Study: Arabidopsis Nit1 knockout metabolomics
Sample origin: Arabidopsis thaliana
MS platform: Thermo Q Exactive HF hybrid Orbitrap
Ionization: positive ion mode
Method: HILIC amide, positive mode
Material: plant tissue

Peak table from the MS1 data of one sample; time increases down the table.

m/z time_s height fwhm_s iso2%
321.1296 544 8.8e6 3 -
289.2239 544 3.2e6 3 -
136.0575 544 3.0e6 3 -
181.0589 544 1.9e6 4 -
187.1640 544 1.8e6 4 -
74.0238 545 1.0e7 3 -
91.0583 545 5.0e6 2 -
119.0532 545 2.8e6 3 -
70.0289 545 1.3e6 4 -
296.1612 545 3.3e6 2 -
97.0762 545 1.6e6 2 -
184.7647 545 1.4e6 2 -
183.3864 545 1.4e6 2 -
60.0560 545 1.2e6 3 -
369.2500 546 1.0e7 3 -
358.2537 546 8.6e6 3 -
185.1285 546 7.5e6 4 -
72.0809 546 5.5e6 3 -
184.1170 546 2.4e6 4 -
305.1460 546 1.9e6 4 -
279.1554 546 1.6e6 2 -
180.1316 546 1.3e6 3 -
174.1604 546 7.3e6 2 -
135.0420 546 2.0e6 3 -
184.0916 546 1.4e6 8 -
184.0553 546 1.4e6 5 -
104.1072 546 1.4e6 5 -
189.1236 546 1.2e6 1 -
184.0582 546 3.0e6 6 -
321.1774 546 2.3e6 3 -
163.0714 546 2.1e6 3 -
86.0965 546 1.9e6 9 -
184.0273 547 2.5e6 4 -
172.1209 547 2.7e6 3 -
343.2344 547 2.4e6 3 -
142.0266 548 4.5e6 2 -
273.1084 548 6.6e6 5 -
77.2806 548 5.8e6 4 -
77.2820 548 3.4e6 5 -
176.1412 548 1.8e6 3 -
372.2010 548 5.1e6 2 -
258.1563 548 3.3e6 3 -
190.1319 548 2.8e6 2 -
342.1399 548 2.3e6 4 -
76.0394 548 1.5e6 13 -
188.1508 548 1.3e6 2 -
142.0265 549 4.3e6 6 -
98.9843 549 3.7e6 6 -
323.1089 549 1.2e6 10 -
321.1295 549 7.4e6 3 -
252.1079 549 4.6e6 3 -
360.1505 549 3.8e6 4 -
270.1008 549 1.2e6 2 -
233.1611 550 2.9e6 4 -
344.1344 550 2.1e6 2 -
186.0205 550 1.8e6 3 -
189.8755 550 1.7e6 2 -
372.2260 550 1.7e6 2 -
192.3793 550 1.7e6 3 -
222.0609 550 1.3e6 4 -
190.1574 550 8.1e6 3 -
84.0809 550 4.2e6 3 -
188.4479 550 1.5e6 2 -
144.1384 550 1.3e6 3 -
276.1193 551 7.2e6 2 -
250.0924 551 6.7e6 7 -
100.0758 551 6.7e6 4 -
220.0819 551 6.0e6 8 -
128.0707 551 5.7e6 3 -
238.0923 551 4.8e6 7 -
73.7768 551 1.2e6 8 -
259.0928 552 7.4e6 6 -
177.0871 552 3.6e6 4 -
184.0280 552 2.4e6 2 -
244.1659 552 2.2e6 3 -
219.0978 552 1.2e6 10 -
61.5440 552 1.2e6 3 -
290.0987 552 1.7e6 2 -
360.0705 552 1.5e6 2 -
184.0861 552 1.3e6 7 -
434.1873 552 1.0e7 3 -
293.0983 552 6.3e6 6 -
88.0758 552 5.8e6 5 -
395.1302 552 4.7e6 4 -
417.1607 552 2.7e6 3 -
90.0551 552 2.7e6 11 -
255.1078 552 2.5e6 3 -
231.0978 552 1.6e6 7 -
550.1978 552 1.6e6 2 -
245.1134 552 1.3e6 2 -
439.1424 552 1.2e6 2 -
205.1551 552 1.1e6 2 -
84.0445 553 2.9e6 18 -
184.0834 553 2.5e6 7 -
256.0853 553 5.3e6 3 -
312.1185 554 2.0e6 7 -
331.1504 554 1.1e6 5 -
260.1720 554 3.3e6 3 -
288.1194 554 2.9e6 3 -
256.1296 554 1.7e6 10 -
84.0445 554 3.1e6 3 -
492.1930 555 1.6e6 3 -
118.0864 555 3.0e6 24 -
74.0965 555 2.0e6 31 -
344.1949 555 1.9e6 3 -
247.1403 555 1.4e6 4 -
338.1562 556 5.4e6 4 -
184.0637 556 2.6e6 7 -
277.1511 556 1.2e6 4 -
275.1353 556 7.4e6 2 -
132.0479 556 1.8e6 19 -
292.1693 557 2.7e6 2 -
365.2035 557 1.3e6 2 -
100.0758 557 7.1e6 6 -
257.1975 557 1.1e6 4 -
165.0737 558 5.1e6 5 -
111.0554 558 1.6e6 5 -
84.0445 559 4.2e6 6 -
74.0601 559 3.8e6 5 -
74.0239 559 2.7e6 6 -
165.0710 559 1.6e6 4 -
347.1405 559 4.4e6 3 -
295.0599 559 4.2e6 3 -
163.4971 559 1.2e6 3 -
164.6536 559 1.1e6 2 -
157.0745 560 2.9e6 6 -
205.0822 560 8.2e6 2 -
277.1033 560 3.5e6 2 -
100.0758 561 7.0e6 9 -
204.0870 561 2.0e6 4 -
170.0926 561 8.3e6 2 -
307.1979 562 6.5e6 2 -
277.1510 562 4.0e6 2 -
191.1393 562 3.9e6 2 -
248.1972 562 3.3e6 3 -
277.1874 562 2.0e6 3 -
293.1822 562 1.5e6 2 -
343.1239 562 3.6e6 2 -
233.1611 562 1.7e6 1 -
114.1027 562 2.7e6 3 -
174.4844 563 3.5e6 2 -
175.7573 563 3.3e6 3 -
157.1084 563 2.8e6 5 -
87.3058 563 2.1e6 5 -
359.1891 563 1.9e6 10 -
60.0560 563 1.5e6 1 -
87.0794 563 1.4e6 1 -
87.3075 563 1.4e6 4 -
621.4591 563 1.1e6 2 -
70.0655 563 6.0e6 6 -
697.4550 563 5.0e6 4 -
172.3217 563 4.2e6 4 -
177.9841 563 4.2e6 4 -
73.0637 563 1.5e6 2 -
113.0711 564 1.4e6 4 -
175.1307 565 8.3e6 8 -
284.0804 565 1.4e6 2 -
197.1014 565 1.3e6 7 -
85.0762 565 1.3e6 5 -
218.1504 566 1.5e6 5 -
172.3246 566 1.4e6 4 -
205.1301 566 1.3e6 3 -
175.0975 566 1.8e6 7 -
191.0663 566 1.5e6 3 -
109.0286 567 5.7e6 2 -
174.4820 567 2.3e6 4 -
307.1615 567 1.6e6 7 -
175.1590 567 2.3e6 2 -
97.0286 567 1.8e6 2 -
130.0976 568 7.5e6 2 -
243.0268 568 3.3e6 3 -
174.4850 568 2.6e6 2 -
343.1239 568 1.8e6 3 -
127.0391 568 1.6e6 3 -
221.1499 568 8.5e6 5 -
350.2292 568 7.7e6 7 -
325.1134 568 2.9e6 2 -
114.1028 568 2.8e6 9 -
85.0285 568 2.2e6 2 -
145.0496 568 1.8e6 4 -
163.0602 568 1.3e6 2 -
351.2132 569 9.5e6 5 -
244.0931 569 2.6e6 3 -
275.0529 569 1.9e6 2 -
175.1402 569 1.8e6 3 -
246.1816 569 1.5e6 3 -
651.2823 569 1.2e6 2 -
175.0950 569 1.2e6 3 -
355.1551 569 5.8e6 2 -
100.0758 570 6.8e6 3 -
276.1194 570 6.1e6 2 -
129.1024 570 3.1e6 3 -
148.1102 570 1.7e6 3 -
112.0871 570 1.7e6 14 -
304.2234 570 6.1e6 3 -
297.0064 570 2.3e6 2 -
284.0803 570 2.3e6 2 -
203.1507 570 1.6e6 4 -
299.0030 570 1.4e6 2 -
189.1350 570 1.2e6 7 -
